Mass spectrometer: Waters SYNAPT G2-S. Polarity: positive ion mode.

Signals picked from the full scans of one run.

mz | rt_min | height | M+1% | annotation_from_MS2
663.4522 | 1.18 | 6.1e5 | 42 | Tris(2,4-di-tert-butylphenyl)phosphate, C42H63O4P [M+H]+
721.5049 | 1.18 | 2.4e5 | 44 |
327.0779 | 1.18 | 1.0e5 | - |
701.4079 | 1.18 | 6.8e4 | 43 |
575.5018 | 1.18 | 5.2e4 | - |
601.5172 | 1.18 | 4.6e4 | - |
846.7516 | 1.18 | 3.1e4 | 55 |
750.5202 | 1.18 | 1.3e4 | - |
685.4334 | 1.18 | 1.3e4 | - |
251.0469 | 1.18 | 1.2e4 | - |
357.0126 | 1.18 | 1.5e3 | - |
430.2428 | 1.24 | 2.0e5 | - |
848.7665 | 1.24 | 4.1e4 | 50 |
577.5165 | 1.24 | 2.6e4 | - |
603.5319 | 1.24 | 2.1e4 | - |
475.2985 | 1.24 | 1.2e4 | - |
533.3487 | 1.24 | 1.2e4 | - |
285.2211 | 1.24 | 9.7e3 | - |
419.2335 | 1.24 | 6.5e3 | - |
399.2474 | 1.24 | 6.1e3 | - |
173.1329 | 1.24 | 3.8e3 | - |
109.1017 | 1.24 | 3.7e3 | - |
145.1016 | 1.24 | 3.6e3 | - |
301.2160 | 1.24 | 3.5e3 | - |
175.1484 | 1.24 | 3.4e3 | - |
159.1170 | 1.24 | 3.2e3 | - |
614.4829 | 1.24 | 3.0e3 | - |
468.3836 | 1.24 | 2.8e3 | - |
147.1173 | 1.24 | 2.8e3 | - |
141.0706 | 1.24 | 2.8e3 | - |
123.1171 | 1.24 | 2.7e3 | - |
133.1017 | 1.24 | 2.7e3 | - |
135.0808 | 1.24 | 2.6e3 | - |
121.1017 | 1.24 | 2.5e3 | - |
131.0860 | 1.24 | 2.4e3 | - |
171.1174 | 1.24 | 2.4e3 | - |
185.1325 | 1.24 | 2.3e3 | - |
201.1638 | 1.24 | 2.2e3 | - |
161.0964 | 1.24 | 2.2e3 | - |
161.1327 | 1.24 | 2.1e3 | - |
227.1802 | 1.24 | 2.1e3 | - |
457.2729 | 1.24 | 2.1e3 | - |
135.1176 | 1.24 | 2.0e3 | - |
213.1636 | 1.24 | 2.0e3 | - |
187.1481 | 1.24 | 1.8e3 | - |
157.1015 | 1.24 | 1.7e3 | - |
199.1486 | 1.24 | 1.7e3 | - |
137.0968 | 1.24 | 1.6e3 | - |
268.2630 | 1.24 | 1.2e3 | - |
183.1165 | 1.24 | 1.2e3 | - |
385.2732 | 1.32 | 2.4e5 | 24 |
119.0860 | 1.32 | 3.8e4 | - |
288.2897 | 1.32 | 3.1e4 | - |
195.1225 | 1.32 | 1.5e4 | - |
133.0863 | 1.32 | 1.1e4 | - |
317.2143 | 1.32 | 8.6e3 | - |
523.3026 | 1.32 | 8.4e3 | - |
177.1126 | 1.32 | 6.9e3 | - |
283.1747 | 1.32 | 6.0e3 | - |
442.3646 | 1.32 | 5.1e3 | - |
479.2769 | 1.32 | 4.6e3 | - |
105.0703 | 1.32 | 4.2e3 | - |
151.0967 | 1.32 | 4.2e3 | - |
601.4327 | 1.32 | 4.0e3 | - |
133.0648 | 1.32 | 3.7e3 | - |
459.3045 | 1.32 | 3.6e3 | - |
118.0655 | 1.32 | 3.1e3 | - |
331.2105 | 1.32 | 2.7e3 | - |
102.0915 | 1.32 | 2.2e3 | - |
115.0548 | 1.32 | 2.0e3 | - |
263.1641 | 1.32 | 1.9e3 | - |
123.0810 | 1.32 | 1.4e3 | - |
363.3104 | 1.32 | 1.4e3 | - |
401.2631 | 1.32 | 1.3e3 | - |
704.5138 | 1.38 | 4.9e4 | - |
327.2012 | 1.38 | 2.1e3 | - |
309.2204 | 1.47 | 7.5e3 | - |
489.3198 | 1.47 | 5.1e3 | - |
844.5236 | 1.59 | 5.9e5 | - |
820.5828 | 1.59 | 3.8e4 | - |
842.5078 | 1.59 | 3.2e4 | 50 |
577.5173 | 1.59 | 2.5e4 | - |
818.5688 | 1.59 | 2.1e4 | - |
824.5424 | 1.59 | 3.3e3 | - |
782.5680 | 1.67 | 3.3e6 | 45 |
784.5815 | 1.67 | 1.3e6 | 37 |
780.5525 | 1.67 | 9.9e5 | 45 |
820.5238 | 1.67 | 1.0e5 | 43 |
792.5511 | 1.67 | 9.0e4 | 39 |
778.5366 | 1.67 | 7.9e4 | 46 |
822.5376 | 1.67 | 4.4e4 | - |
818.5076 | 1.67 | 2.5e4 | 44 |
813.6140 | 1.67 | 2.2e4 | 47 |
802.5353 | 1.67 | 2.2e4 | - |
796.5821 | 1.67 | 2.0e4 | - |
812.5225 | 1.67 | 3.6e3 | - |
758.5687 | 1.73 | 6.3e6 | 49 | C42H81NO8P+
756.5526 | 1.73 | 9.4e5 | - |
786.5977 | 1.73 | 6.8e5 | 38 |
796.5243 | 1.73 | 1.8e5 | 41 |
768.5521 | 1.73 | 1.4e5 | 41 |
766.5344 | 1.73 | 1.2e5 | - |
790.5376 | 1.73 | 1.0e5 | 44 |
623.5024 | 1.73 | 5.3e4 | 43 |
770.5653 | 1.73 | 5.1e4 | - |
744.5522 | 1.73 | 5.1e4 | 44 |
755.5404 | 1.73 | 2.8e4 | - |
824.5603 | 1.73 | 2.6e4 | 37 |
788.5217 | 1.73 | 2.0e4 | - |
838.5559 | 1.73 | 1.8e4 | 47 |
125.0004 | 1.73 | 1.5e4 | - |
649.5179 | 1.73 | 1.5e4 | 46 |
814.5547 | 1.73 | 1.2e4 | - |
651.5325 | 1.73 | 1.2e4 | - |
817.6236 | 1.73 | 6.3e3 | - |
621.4869 | 1.73 | 3.7e3 | - |
647.5012 | 1.73 | 3.2e3 | - |
496.3395 | 1.82 | 3.7e6 | - | LPC 16:0, C24H50NO7P [M+H]+
184.0739 | 1.82 | 4.6e5 | 5 |
627.5332 | 1.82 | 1.6e5 | 41 |
385.2736 | 1.82 | 9.2e4 | 25 |
361.2734 | 1.82 | 8.2e4 | - |
599.5023 | 1.82 | 6.0e4 | 41 |
625.5170 | 1.82 | 5.3e4 | 43 |
337.2736 | 1.82 | 2.8e4 | - |
836.5405 | 1.82 | 2.6e4 | 44 |
601.5169 | 1.82 | 2.4e4 | 39 |
575.5022 | 1.82 | 2.1e4 | 37 |
339.2887 | 1.82 | 2.0e4 | - |
478.2928 | 1.82 | 1.7e4 | - |
812.5391 | 1.82 | 1.5e4 | - |
840.5705 | 1.82 | 1.5e4 | - |
808.5121 | 1.82 | 1.3e4 | - |
816.5707 | 1.82 | 9.9e3 | - |
240.2325 | 1.82 | 9.7e3 | - |
603.5330 | 1.82 | 9.4e3 | - |
597.4872 | 1.82 | 6.3e3 | - |
788.5404 | 1.82 | 6.1e3 | - |
828.4965 | 1.82 | 4.4e3 | - |
226.1805 | 1.88 | 8.1e3 | - |
209.1541 | 1.88 | 6.6e3 | - |
261.1309 | 1.88 | 3.4e3 | - |
514.2824 | 1.96 | 9.1e3 | 25 |
482.2763 | 1.96 | 4.2e3 | - |
552.2374 | 1.96 | 3.3e3 | - |
430.2428 | 1.96 | 2.0e3 | - |
574.2185 | 1.96 | 1.7e3 | - |
779.1536 | 1.96 | 1.7e3 | 56 |
417.2606 | 2.02 | 1.6e3 | - |
497.2996 | 2.02 | 1.4e3 | - |
590.1919 | 2.02 | 1.3e3 | - |
536.2631 | 2.02 | 1.2e3 | - |
153.0662 | 2.08 | 3.0e3 | - |
136.0397 | 2.16 | 7.3e3 | - |
154.0500 | 2.16 | 1.5e3 | - |
688.1983 | 2.22 | 1.5e3 | - |
725.2268 | 2.30 | 1.8e3 | 67 |
822.5246 | 2.36 | 2.8e3 | - |
848.5498 | 2.36 | 2.1e3 | - |
806.5057 | 2.36 | 1.3e3 | - |
779.1441 | 2.44 | 1.7e3 | - |
742.5365 | 2.44 | 1.4e3 | - |
762.5963 | 2.44 | 1.4e3 | - |
149.0237 | 2.50 | 1.5e3 | - |
194.1541 | 2.56 | 3.7e3 | 15 |
802.2445 | 2.56 | 2.3e3 | 42 |
424.3411 | 2.56 | 1.9e3 | - |
448.3412 | 2.56 | 1.7e3 | - |
500.3028 | 2.56 | 1.3e3 | - |
482.2893 | 2.64 | 2.4e3 | 33 |
181.1700 | 2.64 | 1.7e3 | - |
703.5713 | 2.64 | 1.3e3 | 42 |
799.5288 | 2.64 | 1.2e3 | - |
751.2290 | 2.70 | 2.1e3 | - |
360.3619 | 2.78 | 5.3e3 | - |
169.1338 | 2.78 | 4.4e3 | 13 |
779.1477 | 2.78 | 3.3e3 | 70 |
150.0554 | 2.78 | 2.0e3 | - |
167.0831 | 2.78 | 1.3e3 | - |
464.2795 | 2.84 | 1.1e4 | 25 |
845.5326 | 2.84 | 1.3e3 | - |
143.0308 | 2.84 | 1.2e3 | - |
514.5326 | 2.92 | 1.8e3 | - |
606.2941 | 2.98 | 3.6e3 | 32 |
781.1470 | 2.98 | 2.2e3 | 56 |
137.0458 | 2.98 | 1.8e3 | - |
568.3380 | 3.04 | 2.3e4 | 34 | LPC 22:6, C30H50NO7P [M+H]+
705.1304 | 3.04 | 2.8e3 | 67 |
284.3308 | 3.04 | 2.5e3 | - |
500.2941 | 3.04 | 2.1e3 | - |
502.3273 | 3.04 | 1.6e3 | 29 |
543.3253 | 3.04 | 1.4e3 | - |
590.3188 | 3.04 | 1.3e3 | - |
544.3379 | 3.12 | 2.3e4 | 28 | C28H50NO7P [M+H]+
226.1802 | 3.12 | 3.2e3 | - |
582.2942 | 3.12 | 2.9e3 | 36 |
808.5903 | 3.12 | 1.4e3 | - |
688.2030 | 3.12 | 1.2e3 | - |
385.2726 | 3.18 | 5.8e3 | 30 |
566.3196 | 3.18 | 1.3e3 | - |
387.2871 | 3.18 | 1.3e3 | - |
520.3382 | 3.26 | 5.9e4 | 27 | LPC 18:2, C26H50NO7P [M+H]+
524.3694 | 3.26 | 5.3e4 | 29 | LPC 18:0, C26H54NO7P [M+H]+
522.3535 | 3.26 | 3.4e4 | 30 |
184.0735 | 3.26 | 1.7e4 | 7 |
526.2912 | 3.26 | 1.0e4 | 32 |
502.2912 | 3.26 | 8.8e3 | 30 |
558.2937 | 3.26 | 7.2e3 | 31 |
562.3241 | 3.26 | 7.1e3 | 30 |
560.3086 | 3.26 | 5.4e3 | 29 |
542.3210 | 3.26 | 5.2e3 | - |
510.3547 | 3.26 | 2.7e3 | - |
209.1539 | 3.26 | 2.5e3 | - |
540.2474 | 3.26 | 2.1e3 | - |
362.2767 | 3.26 | 1.9e3 | - |
361.3651 | 3.26 | 1.7e3 | - |
564.2465 | 3.26 | 1.7e3 | - |
225.1618 | 3.26 | 1.3e3 | - |
506.3602 | 3.26 | 1.2e3 | - |
104.1075 | 3.32 | 3.3e3 | - |
128.0626 | 3.32 | 1.5e3 | - |
496.3385 | 3.40 | 2.3e5 | 23 | LPC 16:0, C24H50NO7P [M+H]+
534.2942 | 3.40 | 2.2e4 | 27 |
518.3196 | 3.40 | 1.2e4 | 26 |
333.3341 | 3.40 | 7.4e3 | - |
478.3282 | 3.40 | 5.0e3 | 28 |
500.2865 | 3.40 | 4.5e3 | - |
497.3032 | 3.40 | 2.4e3 | - |
337.2736 | 3.40 | 2.2e3 | 24 |
237.1626 | 3.40 | 1.3e3 | - |
494.3230 | 3.46 | 5.8e3 | 27 |
478.2912 | 3.46 | 2.3e3 | 27 |
482.3601 | 3.52 | 1.6e3 | 50 |
482.3231 | 3.60 | 4.2e3 | 33 |
480.3078 | 3.60 | 3.1e3 | 35 |
308.1854 | 3.60 | 1.4e3 | - |
627.5326 | 3.66 | 1.1e4 | 41 |
625.5173 | 3.66 | 3.0e3 | - |
836.5387 | 3.66 | 2.1e3 | 56 |
520.2764 | 3.66 | 1.7e3 | - |
550.6271 | 3.66 | 1.6e3 | 41 |
623.5003 | 3.66 | 1.5e3 | - |
223.1479 | 3.66 | 1.4e3 | - |
483.2795 | 3.74 | 1.4e3 | - |
812.5379 | 3.74 | 1.3e3 | 38 |
268.1039 | 3.80 | 2.1e4 | 13 |
136.0622 | 3.80 | 1.8e4 | 7 |
454.2917 | 3.80 | 6.4e3 | 25 |
114.0668 | 3.80 | 4.0e3 | - |
599.5016 | 3.80 | 3.8e3 | 44 |
313.2732 | 3.80 | 2.1e3 | 22 |
436.2814 | 3.80 | 1.8e3 | - |
601.5167 | 3.80 | 1.6e3 | 37 |
799.2459 | 3.88 | 8.2e3 | - |
801.2444 | 3.88 | 4.7e3 | - |
725.2286 | 3.88 | 1.6e3 | - |
142.0864 | 3.88 | 1.5e3 | - |
575.5000 | 3.88 | 1.3e3 | - |
302.1959 | 3.94 | 3.4e3 | 24 |
320.9881 | 3.94 | 1.5e3 | - |
113.0352 | 4.00 | 2.1e3 | - |
759.5730 | 4.00 | 1.7e3 | - |
305.0143 | 4.00 | 1.7e3 | - |
283.0319 | 4.08 | 2.1e3 | - |
560.2608 | 4.14 | 3.0e3 | 32 |
520.2689 | 4.14 | 1.8e3 | 43 |
254.1174 | 4.14 | 1.3e3 | - |
157.1015 | 4.14 | 1.3e3 | - |
462.2665 | 4.22 | 1.4e5 | 26 | C26H40NO4S+
516.2978 | 4.22 | 4.6e4 | 29 | C26H46NO7S+
533.3242 | 4.22 | 3.3e4 | 29 |
554.2530 | 4.22 | 3.2e4 | 29 |
337.2522 | 4.22 | 2.2e4 | 25 |
592.2090 | 4.22 | 1.7e4 | 28 |
576.2355 | 4.22 | 1.3e4 | 29 |
538.2790 | 4.22 | 1.2e4 | 27 |
319.2416 | 4.22 | 1.1e4 | 28 |
227.1434 | 4.22 | 3.2e3 | 23 |
536.2435 | 4.22 | 2.0e3 | - |
199.1480 | 4.22 | 2.0e3 | 23 |
429.2399 | 4.22 | 1.9e3 | - |
211.1478 | 4.22 | 1.7e3 | - |
225.1640 | 4.22 | 1.5e3 | - |
126.0226 | 4.22 | 1.4e3 | - |
258.2791 | 4.22 | 1.4e3 | - |
413.2618 | 4.22 | 1.3e3 | - |
293.2264 | 4.22 | 1.3e3 | - |
159.1170 | 4.22 | 1.3e3 | - |
227.1807 | 4.22 | 1.2e3 | - |
480.2769 | 4.28 | 7.4e4 | 28 |
498.2873 | 4.28 | 4.3e4 | 30 | C26H44NO6S+
209.1326 | 4.28 | 7.6e3 | 20 |
183.1169 | 4.28 | 2.1e3 | - |
155.0857 | 4.28 | 1.5e3 | - |
179.0855 | 4.28 | 1.4e3 | - |
141.0702 | 4.28 | 1.3e3 | - |
213.1641 | 4.28 | 1.2e3 | - |
458.4706 | 4.36 | 1.5e3 | - |
652.3360 | 4.42 | 1.1e4 | 35 |
137.0464 | 4.47 | 6.6e5 | 5 |
110.0355 | 4.47 | 1.5e4 | - |
119.0358 | 4.47 | 1.5e4 | 7 |
800.2469 | 4.47 | 6.0e3 | - |
159.0282 | 4.47 | 2.9e3 | - |
120.0198 | 4.47 | 2.2e3 | - |
780.1499 | 4.47 | 1.9e3 | - |
305.3029 | 4.55 | 4.1e3 | - |
311.0396 | 4.55 | 3.2e3 | - |
779.1498 | 4.55 | 2.2e3 | - |
235.0142 | 4.55 | 2.1e3 | - |
212.9581 | 4.55 | 1.5e3 | - |
137.0633 | 4.55 | 1.3e3 | - |
332.3308 | 4.61 | 2.9e4 | - |
160.0761 | 4.61 | 9.7e3 | 12 |
175.0019 | 4.69 | 5.3e3 | - |
334.3372 | 4.69 | 1.3e3 | - |
240.1020 | 4.75 | 3.9e4 | 16 |
260.1854 | 4.75 | 1.8e3 | 24 |
332.2427 | 4.83 | 1.8e3 | - |
759.2197 | 4.89 | 1.6e4 | - |
684.2009 | 4.89 | 1.6e4 | - |
834.2366 | 4.89 | 1.1e4 | - |
391.2832 | 4.95 | 2.9e3 | 33 |
497.0582 | 4.95 | 2.6e3 | - |
442.0580 | 4.95 | 1.7e3 | - |
446.0527 | 5.03 | 6.1e3 | 18 |
444.0553 | 5.03 | 4.9e3 | - |
338.0492 | 5.03 | 4.5e3 | - |
340.0467 | 5.03 | 3.7e3 | - |
499.0548 | 5.03 | 3.4e3 | - |
501.0525 | 5.03 | 2.8e3 | - |
391.0524 | 5.03 | 2.2e3 | - |
377.1441 | 5.03 | 2.1e3 | 22 |
336.0527 | 5.03 | 1.9e3 | - |
393.0498 | 5.03 | 1.9e3 | - |
605.0591 | 5.03 | 1.4e3 | - |
503.0493 | 5.03 | 1.4e3 | - |
342.0438 | 5.03 | 1.4e3 | - |
832.2378 | 5.09 | 1.5e4 | 79 |
760.2180 | 5.09 | 1.4e4 | 44 |
688.1968 | 5.09 | 1.8e3 | - |
353.2471 | 5.09 | 1.3e3 | - |
758.2191 | 5.17 | 2.2e4 | - |
835.2367 | 5.17 | 5.3e3 | 49 |
209.1726 | 5.30 | 1.8e3 | - |
316.2117 | 5.30 | 1.8e3 | - |
197.0073 | 5.30 | 1.4e3 | - |
218.9892 | 5.30 | 1.3e3 | - |
217.1046 | 5.36 | 2.5e3 | - |
234.9629 | 5.36 | 1.6e3 | - |
112.8961 | 5.36 | 1.5e3 | - |
230.2479 | 5.42 | 2.1e3 | 19 |
240.2687 | 5.42 | 1.6e3 | - |
639.2910 | 5.42 | 1.4e3 | - |
623.3096 | 5.42 | 1.3e3 | - |
208.1698 | 5.50 | 8.9e3 | - |
305.1064 | 5.50 | 2.4e3 | 25 |
138.0551 | 5.56 | 1.3e3 | - |
514.5359 | 5.56 | 1.3e3 | - |
309.2167 | 5.64 | 1.5e3 | - |
246.1700 | 5.70 | 9.5e3 | 21 |
127.0870 | 5.70 | 1.4e3 | - |
751.2325 | 5.70 | 1.3e3 | 48 |
355.2626 | 5.84 | 2.0e4 | 29 |
373.2731 | 5.84 | 9.6e3 | 28 |
426.3203 | 5.84 | 3.8e3 | 35 |
447.2490 | 5.84 | 2.4e3 | 28 |
431.2751 | 5.84 | 1.9e3 | 44 |
308.1855 | 5.89 | 1.5e3 | - |
721.5044 | 5.97 | 2.8e3 | 44 |
361.2731 | 6.03 | 2.0e4 | 23 |
290.1593 | 6.03 | 5.5e3 | 21 |
385.2730 | 6.03 | 4.8e3 | 23 |
643.2829 | 6.03 | 3.4e3 | 28 |
681.2393 | 6.03 | 1.8e3 | - |
697.2111 | 6.03 | 1.6e3 | 43 |
608.2356 | 6.03 | 1.2e3 | - |
799.2456 | 6.11 | 7.2e3 | 78 |
570.2809 | 6.11 | 6.1e3 | 35 |
659.2569 | 6.11 | 5.2e3 | 28 |
621.2999 | 6.11 | 4.0e3 | 33 |
546.2810 | 6.11 | 3.5e3 | 24 |
169.1337 | 6.11 | 2.6e3 | - |
251.1326 | 6.11 | 2.6e3 | 15 |
295.1219 | 6.11 | 2.6e3 | - |
269.2257 | 6.11 | 1.8e3 | - |
152.0568 | 6.11 | 1.4e3 | - |
281.1064 | 6.17 | 4.7e4 | 13 |
237.1167 | 6.17 | 3.1e4 | 12 |
178.0438 | 6.17 | 5.2e3 | 13 |
603.2914 | 6.17 | 5.1e3 | 42 |
526.3114 | 6.17 | 3.7e3 | 29 |
337.2733 | 6.17 | 2.5e3 | 25 |
508.3019 | 6.17 | 1.4e3 | - |
583.3220 | 6.25 | 3.3e4 | 27 |
341.3045 | 6.25 | 1.6e4 | 24 |
565.3116 | 6.25 | 9.2e3 | 37 |
639.2879 | 6.25 | 5.7e3 | 19 |
575.1229 | 6.25 | 4.5e3 | - |
623.3155 | 6.25 | 3.9e3 | 33 |
